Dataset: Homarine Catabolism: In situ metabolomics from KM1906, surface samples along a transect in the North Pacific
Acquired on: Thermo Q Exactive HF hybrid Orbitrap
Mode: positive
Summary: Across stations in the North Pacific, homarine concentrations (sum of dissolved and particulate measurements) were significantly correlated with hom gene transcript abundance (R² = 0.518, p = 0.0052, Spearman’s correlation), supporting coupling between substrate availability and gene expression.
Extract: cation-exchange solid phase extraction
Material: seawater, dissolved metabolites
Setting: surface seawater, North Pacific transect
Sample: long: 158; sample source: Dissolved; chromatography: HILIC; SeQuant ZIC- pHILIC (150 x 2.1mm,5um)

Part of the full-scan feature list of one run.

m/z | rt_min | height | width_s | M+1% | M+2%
382.837 | 14.57 | 9.8e4 | 22 | - | -
164.920 | 14.62 | 4.0e5 | 10 | - | -
84.064 | 14.62 | 1.1e5 | 211 | - | -
272.969 | 14.73 | 1.2e5 | 191 | - | -
61.040 | 14.84 | 3.3e5 | 30 | - | -
112.062 | 14.92 | 3.5e5 | 14 | - | -
72.081 | 14.92 | 3.0e5 | 55 | 5 | -
95.050 | 14.92 | 2.3e5 | 30 | - | -
95.061 | 14.92 | 1.4e5 | 13 | - | -
97.040 | 14.92 | 1.1e5 | 17 | - | -
96.056 | 14.92 | 1.0e5 | 12 | - | -
119.069 | 14.93 | 2.2e5 | 61 | - | -
75.100 | 14.93 | 1.8e5 | 114 | - | -
86.060 | 14.99 | 1.1e5 | 514 | - | -
61.040 | 15.01 | 3.5e5 | 21 | - | -
98.072 | 15.07 | 1.8e5 | 44 | - | -
98.072 | 15.18 | 1.7e5 | 136 | - | -
111.092 | 15.24 | 1.6e5 | 58 | - | -
62.982 | 15.26 | 3.0e5 | 66 | - | -
64.016 | 15.29 | 2.5e5 | 191 | - | -
95.050 | 15.49 | 2.3e5 | 31 | - | -
97.992 | 15.51 | 2.7e5 | 105 | - | -
400.887 | 15.52 | 2.5e5 | 184 | - | -
391.960 | 15.52 | 1.5e5 | 182 | - | -
124.087 | 15.57 | 2.5e5 | 22 | - | -
322.910 | 15.59 | 1.0e5 | 185 | - | -
474.893 | 15.71 | 9.5e4 | 182 | - | -
124.087 | 15.74 | 2.4e5 | 27 | - | -
111.092 | 15.76 | 1.4e5 | 18 | - | -
396.916 | 15.77 | 2.0e5 | 184 | - | -
95.050 | 16.13 | 2.4e5 | 29 | - | -
112.062 | 16.20 | 2.5e5 | 13 | - | -
119.069 | 16.29 | 2.1e5 | 17 | - | -
111.092 | 16.31 | 1.6e5 | 177 | - | -
115.123 | 16.31 | 1.0e5 | 129 | - | -
124.087 | 16.32 | 2.5e5 | 22 | - | -
92.037 | 16.46 | 2.6e5 | 67 | - | -
119.069 | 16.63 | 2.2e5 | 23 | - | -
72.081 | 16.66 | 1.4e5 | 5 | - | -
124.087 | 16.85 | 2.1e5 | 26 | - | -
72.081 | 16.88 | 1.7e5 | 25 | - | -
124.087 | 16.98 | 2.1e5 | 7 | - | -
92.037 | 17.27 | 2.3e5 | 14 | - | -
112.062 | 17.32 | 1.8e5 | 16 | - | -
119.069 | 17.34 | 2.3e5 | 39 | - | -
144.927 | 17.38 | 9.8e4 | 92 | - | -
98.072 | 17.40 | 1.5e5 | 7 | - | -
202.921 | 17.46 | 1.1e5 | 87 | - | -
162.929 | 17.46 | 1.1e5 | 101 | - | -
128.953 | 17.48 | 1.2e6 | 186 | - | -
98.072 | 17.51 | 1.6e5 | 5 | - | -
92.037 | 17.58 | 2.0e5 | 14 | - | -
137.984 | 17.60 | 1.1e5 | 71 | - | -
98.072 | 17.63 | 1.5e5 | 25 | - | -
75.056 | 17.72 | 4.3e5 | 366 | - | -
113.107 | 17.74 | 3.4e5 | 217 | - | -
325.896 | 17.77 | 2.7e5 | 20 | - | -
124.087 | 17.79 | 2.3e5 | 53 | - | -
340.865 | 17.79 | 1.4e5 | 20 | - | -
262.888 | 17.80 | 2.2e6 | 19 | - | -
284.870 | 17.80 | 9.4e5 | 21 | - | -
279.914 | 17.80 | 4.7e5 | 19 | - | -
546.750 | 17.80 | 2.0e5 | 15 | - | -
335.910 | 17.80 | 1.8e5 | 17 | - | -
360.906 | 17.80 | 1.5e5 | 19 | - | -
541.795 | 17.80 | 1.4e5 | 13 | - | -
536.840 | 17.80 | 1.4e5 | 11 | - | -
307.946 | 17.80 | 1.3e5 | 21 | - | -
100.112 | 17.80 | 1.1e5 | 278 | - | -
502.786 | 17.82 | 9.4e4 | 12 | - | -
303.914 | 17.83 | 1.5e5 | 17 | - | -
524.768 | 17.85 | 2.7e5 | 15 | - | -
257.932 | 17.86 | 6.9e6 | 15 | 1 | 2
274.959 | 17.86 | 8.5e5 | 15 | - | -
514.858 | 17.86 | 8.2e5 | 11 | - | -
519.813 | 17.86 | 5.9e5 | 13 | - | -
92.037 | 17.86 | 2.1e5 | 89 | - | -
497.831 | 17.86 | 1.4e5 | 11 | - | -
776.738 | 17.86 | 1.1e5 | 9 | - | -
306.852 | 17.92 | 2.6e5 | 23 | - | -
124.087 | 17.94 | 2.2e5 | 22 | - | -
347.878 | 17.94 | 9.7e4 | 22 | - | -
119.069 | 18.17 | 2.5e5 | 51 | - | -
72.081 | 18.19 | 2.5e5 | 16 | - | -
112.062 | 18.19 | 1.6e5 | 17 | - | -
337.899 | 18.31 | 5.3e5 | 13 | - | -
342.854 | 18.31 | 2.7e5 | 13 | - | -
364.836 | 18.31 | 2.3e5 | 13 | - | -
354.925 | 18.31 | 1.4e5 | 13 | - | -
359.881 | 18.31 | 1.3e5 | 12 | - | -
119.069 | 18.34 | 2.4e5 | 29 | 4 | -
386.818 | 18.36 | 9.9e4 | 13 | - | -
98.072 | 18.42 | 1.7e5 | 37 | - | -
124.087 | 18.47 | 2.1e5 | 61 | - | -
137.984 | 18.52 | 1.3e5 | 61 | - | -
396.916 | 18.66 | 1.3e5 | 191 | - | -
119.069 | 18.90 | 2.1e5 | 9 | - | -
92.037 | 19.36 | 1.8e5 | 30 | - | -
100.076 | 19.40 | 3.0e5 | 128 | - | -
72.081 | 19.40 | 2.4e5 | 37 | - | -
